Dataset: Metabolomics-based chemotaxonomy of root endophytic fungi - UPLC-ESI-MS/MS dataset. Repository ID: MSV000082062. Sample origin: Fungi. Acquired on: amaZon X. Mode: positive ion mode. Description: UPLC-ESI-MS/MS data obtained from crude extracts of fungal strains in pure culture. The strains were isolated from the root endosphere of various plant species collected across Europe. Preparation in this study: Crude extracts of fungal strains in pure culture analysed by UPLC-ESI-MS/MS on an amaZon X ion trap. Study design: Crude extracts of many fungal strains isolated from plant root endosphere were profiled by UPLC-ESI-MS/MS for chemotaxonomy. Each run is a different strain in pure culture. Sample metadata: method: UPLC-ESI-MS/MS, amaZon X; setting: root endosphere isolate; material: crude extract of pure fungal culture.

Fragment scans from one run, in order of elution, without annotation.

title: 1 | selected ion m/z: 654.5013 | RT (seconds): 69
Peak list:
* 210.111 100
* 541.367 35
* 214.040 29
* 228.087 24
* 196.081 21
* 427.269 20
* 609.003 18
* 367.152 17
* 627.772 16
* 441.267 16
* 527.264 16
* 567.428 14
* 535.085 14
* 608.272 13
//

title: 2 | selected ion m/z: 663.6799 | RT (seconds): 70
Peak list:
* 607.313 100
* 551.285 69
* 552.269 39
* 495.263 29
* 336.141 23
* 550.255 23
* 608.270 20
* 496.221 19
* 549.192 19
* 449.303 11
* 653.869 9
* 552.717 9
* 608.530 7
* 655.304 6
//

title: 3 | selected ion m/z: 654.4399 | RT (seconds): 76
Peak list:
* 210.119 100
* 196.091 44
* 441.225 34
* 542.191 26
* 617.811 26
* 214.159 25
* 627.219 23
* 527.348 20
* 626.141 19
* 637.430 18
* 442.146 18
* 228.124 17
* 644.147 15
* 445.084 14
//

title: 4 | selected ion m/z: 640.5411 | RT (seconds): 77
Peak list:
* 427.181 100
* 196.112 76
* 214.140 74
* 527.291 64
* 533.771 30
* 528.355 28
* 612.380 25
* 314.116 20
* 487.241 20
* 620.811 18
* 622.369 16
* 613.263 16
* 593.057 16
* 186.105 15
//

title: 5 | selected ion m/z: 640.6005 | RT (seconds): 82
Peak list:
* 196.161 100
* 527.236 37
* 528.228 31
* 214.078 29
* 215.162 22
* 563.429 21
* 625.590 19
* 186.049 18
* 621.017 18
* 575.787 17
* 551.834 17
* 618.567 16
* 535.616 16
* 544.042 15
//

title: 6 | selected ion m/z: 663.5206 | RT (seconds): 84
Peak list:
* 551.280 100
* 607.265 58
* 552.325 41
* 608.336 33
* 496.191 29
* 549.219 19
* 495.316 17
* 336.147 15
* 550.353 10
* 218.038 10
* 607.481 9
* 449.332 8
* 405.429 7
* 618.832 6
//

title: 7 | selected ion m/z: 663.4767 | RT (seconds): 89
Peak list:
* 607.286 100
* 551.267 93
* 549.221 68
* 552.314 37
* 336.196 25
* 608.254 21
* 496.286 20
* 495.171 18
* 550.199 14
* 449.299 13
* 541.023 10
* 599.723 8
* 617.008 8
* 526.678 8
//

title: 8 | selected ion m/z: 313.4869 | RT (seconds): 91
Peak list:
* 296.223 100
* 109.056 89
* 239.304 38
* 268.209 36
* 276.959 35
* 152.113 33
* 297.103 33
* 156.928 32
* 253.960 32
* 251.898 31
* 126.960 29
* 295.183 28
* 189.241 25
* 294.995 25
//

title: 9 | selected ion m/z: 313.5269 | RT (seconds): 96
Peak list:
* 296.279 100
* 295.071 17
* 205.029 16
* 255.209 11
* 256.991 10
* 219.116 10
* 239.181 10
* 110.146 9
* 281.085 9
* 211.115 9
* 123.090 9
* 163.209 8
* 241.212 7
* 100.024 7
//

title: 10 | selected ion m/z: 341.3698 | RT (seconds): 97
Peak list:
* 242.147 100
* 322.231 86
* 285.318 66
* 309.210 60
* 283.178 55
* 198.147 51
* 111.136 49
* 230.084 43
* 311.334 40
* 277.022 35
* 148.115 34
* 307.021 27
* 306.053 26
* 135.116 23
//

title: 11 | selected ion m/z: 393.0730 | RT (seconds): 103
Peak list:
* 268.139 100
* 279.060 68
* 269.108 57
* 375.243 53
* 309.180 51
* 376.299 41
* 199.042 40
* 148.996 39
* 331.104 34
* 361.240 33
* 267.038 33
* 267.251 29
* 180.022 28
* 359.022 28
//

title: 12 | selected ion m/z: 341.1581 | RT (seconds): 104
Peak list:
* 161.116 100
* 324.141 91
* 322.169 87
* 323.084 87
* 265.109 75
* 240.116 65
* 337.740 57
* 304.303 57
* 177.090 49
* 296.178 47
* 195.245 46
* 312.085 44
* 253.178 44
* 224.117 40
//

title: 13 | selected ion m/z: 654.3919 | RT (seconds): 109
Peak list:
* 214.057 100
* 541.253 95
* 210.104 55
* 581.959 45
* 314.177 42
* 427.303 40
* 626.855 40
* 608.115 38
* 598.147 38
* 630.224 36
* 477.241 35
* 504.991 31
* 609.072 29
* 635.447 29
//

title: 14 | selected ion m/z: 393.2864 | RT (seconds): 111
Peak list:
* 376.236 100
* 268.070 82
* 249.151 44
* 251.080 33
* 285.053 26
* 306.019 21
* 375.083 19
* 250.134 18
* 267.098 16
* 377.042 15
* 269.170 13
* 335.300 12
* 286.251 11
* 182.176 11
//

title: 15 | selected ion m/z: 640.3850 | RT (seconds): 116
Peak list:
* 196.082 100
* 214.160 40
* 427.235 36
* 620.798 26
* 527.245 25
* 395.116 23
* 186.051 22
* 600.930 21
* 623.549 18
* 576.873 17
* 375.803 16
* 612.209 16
* 586.772 14
* 637.647 14
//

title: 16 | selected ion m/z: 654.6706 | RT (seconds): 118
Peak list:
* 210.106 100
* 613.171 70
* 196.072 60
* 652.904 56
* 214.149 39
* 441.237 37
* 554.281 35
* 638.047 35
* 325.959 30
* 626.356 30
* 614.956 29
* 592.054 28
* 227.932 27
* 540.650 26
//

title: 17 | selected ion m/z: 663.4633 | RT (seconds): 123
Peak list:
* 607.284 100
* 551.247 67
* 608.305 31
* 496.279 23
* 336.161 22
* 552.248 20
* 495.261 19
* 607.455 18
* 654.966 15
* 449.237 13
* 549.147 12
* 581.866 9
* 645.080 9
* 337.285 8
//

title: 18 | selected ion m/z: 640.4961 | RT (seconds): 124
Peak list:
* 196.091 100
* 527.229 47
* 427.236 47
* 214.081 45
* 186.057 37
* 392.929 34
* 596.085 25
* 366.127 19
* 578.397 19
* 546.772 17
* 592.791 17
* 528.243 17
* 314.207 16
* 623.851 16
//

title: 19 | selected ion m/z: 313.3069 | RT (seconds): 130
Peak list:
* 296.252 100
* 267.181 39
* 276.959 30
* 151.147 25
* 185.091 24
* 242.084 19
* 221.242 17
* 295.338 14
* 257.138 14
* 210.991 10
* 159.115 9
* 293.772 9
* 255.085 8
* 295.061 8
//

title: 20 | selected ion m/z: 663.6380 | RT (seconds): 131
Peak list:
* 607.318 100
* 551.308 89
* 608.322 36
* 552.189 26
* 495.164 22
* 549.274 20
* 336.113 15
* 645.855 13
* 551.790 11
* 496.072 11
* 601.180 9
* 599.929 9
* 355.011 8
* 496.434 8
//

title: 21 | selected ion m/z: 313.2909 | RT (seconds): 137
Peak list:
* 296.275 100
* 227.129 63
* 147.022 46
* 213.147 34
* 267.147 31
* 286.989 21
* 183.053 20
* 104.116 19
* 257.303 18
* 151.115 15
* 149.022 15
* 177.022 15
* 271.084 13
* 295.112 13
//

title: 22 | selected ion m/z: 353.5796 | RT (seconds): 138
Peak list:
* 334.991 100
* 334.146 96
* 214.951 55
* 309.229 51
* 337.338 31
* 170.991 29
* 335.959 29
* 227.084 22
* 312.241 21
* 316.896 21
* 324.302 19
* 266.147 18
* 337.081 18
* 157.085 17
//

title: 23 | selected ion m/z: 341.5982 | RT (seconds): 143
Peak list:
* 150.084 100
* 105.053 50
* 329.009 49
* 266.216 46
* 243.147 43
* 323.268 36
* 183.209 26
* 299.991 25
* 109.115 24
* 303.991 23
* 322.084 20
* 308.928 20
* 328.294 19
* 268.209 18
//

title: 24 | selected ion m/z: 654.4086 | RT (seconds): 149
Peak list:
* 210.130 100
* 214.096 97
* 616.818 89
* 606.223 69
* 383.158 54
* 541.230 54
* 288.991 51
* 626.022 49
* 196.108 46
* 228.181 43
* 636.108 38
* 626.388 37
* 635.112 32
* 430.990 30
//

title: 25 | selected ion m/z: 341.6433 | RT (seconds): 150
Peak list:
* 218.938 100
* 322.051 99
* 306.335 98
* 150.053 69
* 305.897 65
* 299.178 59
* 270.803 52
* 312.022 52
* 231.068 49
* 307.209 47
* 251.209 42
* 303.959 41
* 167.084 40
* 212.022 40
//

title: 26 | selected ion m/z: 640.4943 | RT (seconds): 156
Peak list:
* 196.105 100
* 214.099 45
* 527.293 39
* 427.252 21
* 577.679 19
* 595.978 18
* 549.178 17
* 337.834 17
* 581.803 16
* 429.272 16
* 197.053 15
* 413.151 14
* 578.797 13
* 612.354 13
//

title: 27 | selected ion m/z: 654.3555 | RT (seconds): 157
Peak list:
* 210.074 100
* 214.080 95
* 541.334 74
* 626.210 58
* 527.261 55
* 196.018 43
* 512.584 42
* 566.686 40
* 600.272 37
* 490.116 37
* 328.210 35
* 636.047 33
* 427.232 33
* 634.734 33
//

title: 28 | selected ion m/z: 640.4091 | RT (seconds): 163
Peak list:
* 196.132 100
* 214.061 50
* 427.292 44
* 552.992 39
* 565.967 33
* 594.735 33
* 575.772 33
* 187.053 32
* 186.112 30
* 612.300 30
* 620.805 29
* 233.148 26
* 527.247 25
* 314.126 22
//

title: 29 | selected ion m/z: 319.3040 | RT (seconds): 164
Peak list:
* 283.122 100
* 248.969 37
* 301.028 36
* 230.895 33
* 228.803 28
* 300.249 24
* 299.272 19
* 257.037 17
* 177.048 17
* 217.116 15
* 284.120 14
* 231.095 12
* 301.306 10
* 261.990 9
//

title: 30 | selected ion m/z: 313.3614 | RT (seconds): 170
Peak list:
* 296.303 100
* 256.007 61
* 188.042 56
* 145.049 56
* 137.032 48
* 100.050 31
* 177.071 31
* 135.056 26
* 279.181 24
* 257.209 22
* 171.990 18
* 123.078 16
* 219.022 16
* 251.304 12
//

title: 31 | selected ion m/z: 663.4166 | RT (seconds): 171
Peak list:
* 607.378 100
* 551.231 87
* 495.235 59
* 608.352 53
* 549.243 42
* 336.140 41
* 645.809 36
* 552.262 26
* 496.215 25
* 564.871 21
* 551.593 18
* 449.154 17
* 219.116 13
* 626.854 11
//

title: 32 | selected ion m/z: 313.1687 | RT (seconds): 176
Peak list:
* 177.032 100
* 187.992 87
* 296.287 77
* 145.024 47
* 295.279 29
* 145.987 22
* 109.110 19
* 228.991 16
* 293.152 14
* 235.084 11
* 188.990 11
* 178.022 10
* 311.053 9
* 137.101 9
//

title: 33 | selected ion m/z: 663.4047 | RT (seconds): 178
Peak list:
* 551.272 100
* 607.301 70
* 549.283 27
* 336.123 25
* 608.274 25
* 495.150 21
* 552.357 19
* 644.089 14
* 496.246 12
* 615.780 11
* 644.509 10
* 337.268 10
* 600.932 8
* 495.401 7
//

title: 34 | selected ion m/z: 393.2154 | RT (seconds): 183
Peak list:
* 268.154 100
* 376.207 53
* 251.132 51
* 235.147 34
* 223.272 28
* 287.115 26
* 333.192 24
* 372.273 23
* 207.051 22
* 121.061 21
* 267.172 21
* 312.178 20
* 291.182 19
* 296.116 19
//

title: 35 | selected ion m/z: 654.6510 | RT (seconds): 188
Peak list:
* 210.191 100
* 610.195 58
* 228.077 47
* 214.045 44
* 196.122 43
* 635.612 37
* 562.775 33
* 613.880 28
* 609.760 26
* 197.043 26
* 541.304 24
* 618.033 22
* 323.053 22
* 498.859 22
//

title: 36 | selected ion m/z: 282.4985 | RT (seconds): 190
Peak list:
* 247.175 100
* 265.183 44
* 135.127 26
* 149.162 24
* 247.912 20
* 239.182 17
* 266.090 15
* 197.178 15
* 238.897 13
* 170.021 13
* 248.133 12
* 142.084 12
* 211.084 11
* 175.147 11
//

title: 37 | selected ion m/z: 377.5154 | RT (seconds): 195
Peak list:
* 251.162 100
* 358.005 63
* 245.074 51
* 227.073 49
* 358.971 46
* 279.186 39
* 211.053 33
* 226.210 28
* 164.959 26
* 158.990 25
* 317.055 24
* 159.184 22
* 252.173 21
* 362.213 20
//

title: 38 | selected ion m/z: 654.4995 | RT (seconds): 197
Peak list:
* 210.107 100
* 606.855 63
* 377.112 62
* 637.524 54
* 313.960 47
* 196.097 47
* 214.061 39
* 454.022 39
* 310.147 38
* 373.711 37
* 197.178 36
* 228.043 34
* 590.159 33
* 300.053 33
//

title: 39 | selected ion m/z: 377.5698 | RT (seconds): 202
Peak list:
* 245.019 100
* 251.203 90
* 317.026 63
* 253.137 40
* 159.101 40
* 359.208 30
* 291.022 29
* 280.178 28
* 157.100 27
* 333.179 19
* 307.188 19
* 332.084 17
* 164.991 17
* 172.084 16
//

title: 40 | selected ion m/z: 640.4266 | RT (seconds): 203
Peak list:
* 196.086 100
* 214.073 64
* 612.197 56
* 197.100 52
* 427.205 39
* 584.272 32
* 527.300 30
* 579.617 29
* 332.241 28
* 370.803 22
* 622.057 19
* 527.006 19
* 291.991 19
* 610.023 17
//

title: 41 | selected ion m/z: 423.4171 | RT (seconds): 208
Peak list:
* 376.250 100
* 412.959 69
* 177.959 67
* 306.959 63
* 403.955 62
* 342.743 41
* 320.772 40
* 385.273 39
* 405.772 39
* 310.131 37
* 402.425 37
* 377.313 34
* 338.334 33
* 239.241 33
//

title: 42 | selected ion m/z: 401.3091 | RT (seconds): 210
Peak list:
* 133.050 100
* 383.205 80
* 357.213 77
* 313.078 72
* 145.060 56
* 295.152 42
* 177.120 42
* 207.048 35
* 251.053 34
* 379.250 34
* 188.932 31
* 311.366 27
* 355.022 26
* 310.866 26
//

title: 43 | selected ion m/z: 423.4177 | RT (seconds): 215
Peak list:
* 405.156 100
* 334.305 99
* 403.931 89
* 339.209 72
* 350.303 69
* 361.054 65
* 398.678 52
* 362.954 51
* 342.990 50
* 233.147 43
* 247.115 37
* 310.147 36
* 239.116 34
* 421.804 34
//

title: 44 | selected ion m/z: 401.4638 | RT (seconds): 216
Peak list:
* 133.020 100
* 215.080 89
* 251.164 64
* 144.955 47
* 313.056 46
* 188.884 45
* 312.006 38
* 357.197 37
* 163.075 33
* 176.964 31
* 382.063 28
* 276.837 28
* 239.052 28
* 358.989 25
//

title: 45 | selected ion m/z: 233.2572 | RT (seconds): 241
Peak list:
* 175.054 100
* 191.004 75
* 147.125 53
* 173.070 40
* 163.032 38
* 199.022 35
* 214.053 32
* 205.178 29
* 214.959 27
* 212.959 20
* 158.958 9
//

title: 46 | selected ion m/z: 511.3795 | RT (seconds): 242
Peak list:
* 467.180 100
* 491.225 76
* 492.189 67
* 493.229 15
* 249.056 13
* 284.920 9
* 379.013 8
* 449.308 8
* 494.199 7
* 232.913 7
* 490.208 6
* 361.220 6
* 277.102 6
* 473.982 6
//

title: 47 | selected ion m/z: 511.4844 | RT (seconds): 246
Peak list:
* 467.174 100
* 249.054 51
* 377.195 34
* 449.130 27
* 493.163 25
* 477.866 22
* 361.157 20
* 289.272 17
* 405.092 15
* 422.996 12
* 413.898 12
* 251.022 11
* 468.216 11
* 381.084 9
//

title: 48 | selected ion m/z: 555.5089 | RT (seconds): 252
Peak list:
* 535.233 100
* 511.203 50
* 536.221 42
* 512.229 12
* 534.260 11
* 537.225 10
* 467.266 9
* 449.138 8
* 493.249 8
* 405.190 5
//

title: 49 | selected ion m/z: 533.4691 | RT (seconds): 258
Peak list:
* 295.161 100
* 283.108 96
* 284.954 88
* 445.224 80
* 177.063 76
* 215.042 76
* 239.103 74
* 489.121 72
* 515.176 71
* 489.324 66
* 251.194 47
* 221.050 46
* 339.048 42
* 427.229 40
//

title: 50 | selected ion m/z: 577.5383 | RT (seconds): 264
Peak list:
* 533.236 100
* 339.124 91
* 489.253 67
* 239.109 43
* 177.078 37
* 559.192 37
* 283.200 35
* 515.212 35
* 284.293 30
* 327.122 25
* 534.234 24
* 221.043 24
* 282.958 23
* 259.028 20
//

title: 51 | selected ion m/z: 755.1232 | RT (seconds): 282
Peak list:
* 388.978 100
* 709.291 38
* 390.011 16
* 710.464 8
* 708.823 6
* 370.982 6
* 735.075 5
//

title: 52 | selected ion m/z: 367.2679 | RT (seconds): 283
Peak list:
* 334.977 100
* 316.976 50
* 335.976 20
* 349.030 12
* 317.952 7
//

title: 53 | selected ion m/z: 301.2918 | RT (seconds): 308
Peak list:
* 242.934 100
* 283.030 69
* 257.102 65
* 243.984 47
* 268.928 22
* 229.009 14
* 228.053 13
* 256.102 12
* 280.074 11
* 163.023 11
* 198.991 10
* 227.053 9
* 257.897 9
* 251.959 8
//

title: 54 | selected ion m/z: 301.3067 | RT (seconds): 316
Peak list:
* 282.913 100
* 242.977 75
* 287.709 64
* 217.004 53
* 257.959 39
* 132.928 38
* 285.054 37
* 284.039 32
* 228.990 26
* 282.103 25
* 198.241 24
* 283.050 23
* 173.178 23
* 281.869 23
//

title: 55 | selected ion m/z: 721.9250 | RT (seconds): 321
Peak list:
* 704.400 100
* 705.398 41
* 576.319 22
* 574.336 17
* 720.392 15
* 412.313 10
* 577.306 8
* 414.299 7
* 575.390 6
* 702.000 5
//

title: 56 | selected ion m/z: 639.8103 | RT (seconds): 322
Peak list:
* 621.239 100
* 622.234 43
* 623.154 27
* 488.131 25
* 575.174 13
* 604.276 10
* 620.083 8
* 382.000 6
* 624.250 5
* 620.840 4
* 461.105 4
* 383.079 4
//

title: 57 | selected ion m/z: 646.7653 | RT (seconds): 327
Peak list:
* 324.988 100
* 611.042 88
* 343.000 82
* 628.028 81
* 532.078 62
* 550.020 45
* 612.051 38
* 593.033 37
* 629.026 36
* 410.970 34
* 610.144 34
* 627.129 28
* 536.075 24
* 626.872 23
//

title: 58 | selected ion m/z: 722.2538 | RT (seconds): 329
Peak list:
* 576.294 100
* 414.331 31
* 577.304 21
* 703.948 11
* 704.369 11
* 720.321 9
* 415.351 9
* 574.364 7
* 705.375 6
* 578.332 6
* 403.028 5
* 658.910 5
* 396.358 5
* 692.366 4
//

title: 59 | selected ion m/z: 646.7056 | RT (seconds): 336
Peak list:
* 583.136 100
* 599.083 94
* 601.156 57
* 308.984 51
* 584.162 46
* 627.002 37
* 600.085 35
* 628.022 31
* 585.137 28
* 627.232 23
* 366.840 20
* 364.955 19
* 609.238 18
* 365.153 16
//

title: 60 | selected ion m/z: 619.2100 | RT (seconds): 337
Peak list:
* 339.006 100
* 338.012 74
* 601.090 39
* 336.997 29
* 557.002 24
* 601.990 20
* 308.976 19
* 339.996 16
* 600.099 15
* 340.962 13
* 356.999 12
* 357.895 12
* 588.982 11
* 570.710 11
//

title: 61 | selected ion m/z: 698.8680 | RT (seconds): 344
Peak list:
* 361.098 100
* 362.090 12
* 343.078 12
* 301.019 4
//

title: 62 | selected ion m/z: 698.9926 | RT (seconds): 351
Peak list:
* 361.080 100
* 301.064 38
* 362.066 12
* 343.074 8
//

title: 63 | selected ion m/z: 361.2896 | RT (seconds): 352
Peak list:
* 301.051 100
* 302.064 16
* 343.056 15
//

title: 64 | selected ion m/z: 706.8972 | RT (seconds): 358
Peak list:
* 560.333 100
* 561.306 44
* 398.315 27
* 399.341 14
* 562.358 8
//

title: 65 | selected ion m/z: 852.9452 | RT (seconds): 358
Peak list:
* 706.374 100
* 707.381 40
* 398.356 21
* 708.393 11
* 706.583 8
* 380.276 5
* 399.291 5
//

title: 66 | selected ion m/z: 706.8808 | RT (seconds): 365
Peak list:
* 560.353 100
* 561.368 46
* 398.302 32
* 399.365 15
* 562.384 8
* 380.346 5
//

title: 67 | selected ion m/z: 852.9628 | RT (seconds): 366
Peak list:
* 706.437 100
* 707.403 38
* 398.337 17
* 708.447 12
* 399.387 6
* 850.475 5
//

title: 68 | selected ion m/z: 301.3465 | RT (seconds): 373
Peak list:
* 283.049 100
* 239.060 14
* 284.051 14
* 199.128 6
* 165.015 6
//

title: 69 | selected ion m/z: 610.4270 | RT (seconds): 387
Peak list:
* 532.060 100
* 574.040 41
* 592.013 38
* 533.051 35
* 575.048 20
* 593.008 15
* 550.055 13
* 488.080 5
* 490.078 4
//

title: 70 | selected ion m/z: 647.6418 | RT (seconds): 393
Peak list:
* 603.275 100
* 629.241 71
* 630.237 29
* 604.231 27
* 557.275 27
* 585.292 20
* 601.297 19
* 619.289 17
* 558.298 12
* 575.290 8
* 500.311 7
* 605.250 7
* 611.336 7
* 631.260 6
//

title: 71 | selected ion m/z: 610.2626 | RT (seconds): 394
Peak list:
* 532.033 100
* 592.032 51
* 594.002 44
* 574.076 40
* 532.998 40
* 591.286 39
* 550.035 26
* 593.125 24
* 574.989 16
* 592.308 15
* 458.988 14
* 477.083 14
* 552.025 13
* 300.942 10
//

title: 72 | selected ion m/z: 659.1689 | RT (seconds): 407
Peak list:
* 340.970 100
* 308.978 26
* 341.960 14
//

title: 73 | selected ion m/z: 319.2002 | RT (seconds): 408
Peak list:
* 286.950 100
* 304.960 17
* 287.967 16
//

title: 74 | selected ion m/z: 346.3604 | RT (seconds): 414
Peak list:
* 310.290 100
* 328.309 46
* 311.285 23
* 292.293 16
* 326.298 15
* 329.282 12
* 242.245 10
* 293.305 6
* 224.243 4
//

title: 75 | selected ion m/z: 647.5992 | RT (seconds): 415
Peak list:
* 603.272 100
* 629.291 80
* 604.274 37
* 557.301 35
* 630.273 29
* 619.350 15
* 585.252 13
* 611.297 12
* 601.227 11
* 602.354 10
* 558.321 10
* 605.333 9
* 500.324 9
* 612.245 7
//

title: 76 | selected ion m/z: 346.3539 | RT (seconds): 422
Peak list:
* 310.304 100
* 328.284 88
* 311.263 25
* 329.316 17
* 256.240 13
* 292.337 10
* 258.261 8
* 272.312 4
* 293.311 4
* 326.300 4
//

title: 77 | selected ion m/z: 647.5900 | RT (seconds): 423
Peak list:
* 603.266 100
* 629.294 71
* 604.251 30
* 557.323 25
* 630.298 22
* 585.281 17
* 619.310 12
* 601.328 11
* 611.281 8
* 558.354 8
* 500.351 7
* 575.298 6
* 605.271 6
* 602.389 5
//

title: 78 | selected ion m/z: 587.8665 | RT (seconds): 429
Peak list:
* 527.989 100
* 527.059 74
* 529.007 28
* 570.990 19
* 543.053 15
* 513.030 11
* 471.042 10
* 461.059 9
* 531.015 8
* 559.007 8
* 511.072 8
* 500.035 8
* 463.062 8
* 540.997 7
//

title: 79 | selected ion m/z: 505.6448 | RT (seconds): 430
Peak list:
* 488.224 100
* 460.269 98
* 377.227 81
* 359.231 59
* 489.205 44
* 461.280 35
* 378.208 19
* 358.206 17
* 360.184 12
* 462.279 8
* 351.141 8
* 486.335 7
* 490.212 7
* 444.360 6
//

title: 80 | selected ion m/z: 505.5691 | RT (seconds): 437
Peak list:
* 460.259 100
* 488.218 74
* 377.227 67
* 359.232 51
* 461.260 27
* 489.237 24
* 358.256 13
* 378.230 12
* 360.266 9
* 273.121 7
* 444.209 5
* 334.020 5
* 292.199 5
* 351.159 5
//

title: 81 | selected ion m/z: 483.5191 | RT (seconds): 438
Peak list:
* 466.240 100
* 214.085 51
* 467.270 23
* 232.067 18
* 215.027 16
* 465.289 9
* 372.206 8
* 337.186 6
//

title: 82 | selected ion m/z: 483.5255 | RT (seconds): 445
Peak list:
* 466.277 100
* 214.098 55
* 467.250 29
* 232.063 16
* 465.279 10
* 215.084 9
* 372.187 7
* 385.082 6
* 355.141 5
* 337.214 5
* 356.138 4
//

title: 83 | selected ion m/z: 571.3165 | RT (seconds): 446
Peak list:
* 509.306 100
* 510.296 70
* 553.014 55
* 535.004 53
* 553.984 25
* 538.957 21
* 536.028 17
* 511.283 13
* 540.018 11
* 540.941 5
* 355.152 5
* 439.257 4
* 554.978 4
* 512.037 4
//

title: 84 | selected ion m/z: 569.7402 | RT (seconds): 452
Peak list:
* 509.280 100
* 510.243 31
* 353.171 18
* 511.191 5
//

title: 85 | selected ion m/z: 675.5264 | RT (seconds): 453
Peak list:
* 631.321 100
* 657.343 84
* 632.314 37
* 585.316 34
* 658.338 23
* 647.398 17
* 629.350 17
* 613.295 12
* 603.330 10
* 633.349 9
* 528.325 8
* 659.268 7
* 630.226 6
* 614.346 6
//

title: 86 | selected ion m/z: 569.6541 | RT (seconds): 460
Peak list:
* 509.293 100
* 534.971 31
* 552.997 28
* 510.253 27
* 538.959 16
* 353.193 15
* 511.249 7
* 555.955 7
* 540.020 4
//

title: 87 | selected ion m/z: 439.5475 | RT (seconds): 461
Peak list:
* 265.120 100
* 266.114 86
* 247.065 65
* 393.233 55
* 238.138 44
* 249.114 35
* 248.070 34
* 267.136 33
* 233.093 32
* 239.136 21
* 421.280 18
* 223.076 17
* 263.087 15
* 420.187 13
//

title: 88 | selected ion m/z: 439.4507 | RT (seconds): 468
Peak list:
* 266.139 100
* 420.210 91
* 421.195 68
* 265.078 57
* 267.132 38
* 422.156 33
* 238.148 26
* 248.145 23
* 367.221 23
* 393.129 22
* 247.113 22
* 239.163 20
* 249.111 18
* 251.095 18
//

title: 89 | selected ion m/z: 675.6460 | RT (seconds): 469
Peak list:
* 631.324 100
* 657.378 80
* 632.370 25
* 658.337 23
* 629.326 21
* 585.268 20
* 647.381 10
* 659.355 9
* 613.329 9
* 603.425 9
* 528.400 7
* 659.143 6
* 586.229 6
* 463.174 6
//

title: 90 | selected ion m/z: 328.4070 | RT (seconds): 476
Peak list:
* 310.275 100
* 308.277 32
* 292.292 22
* 311.291 21
* 293.309 6
* 309.262 6
//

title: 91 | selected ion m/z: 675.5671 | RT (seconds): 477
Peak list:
* 657.288 100
* 631.279 59
* 632.206 44
* 658.216 43
* 656.194 33
* 613.226 25
* 639.309 25
* 585.307 24
* 586.304 23
* 643.061 20
* 658.402 20
* 530.404 19
* 659.121 19
* 644.999 19
//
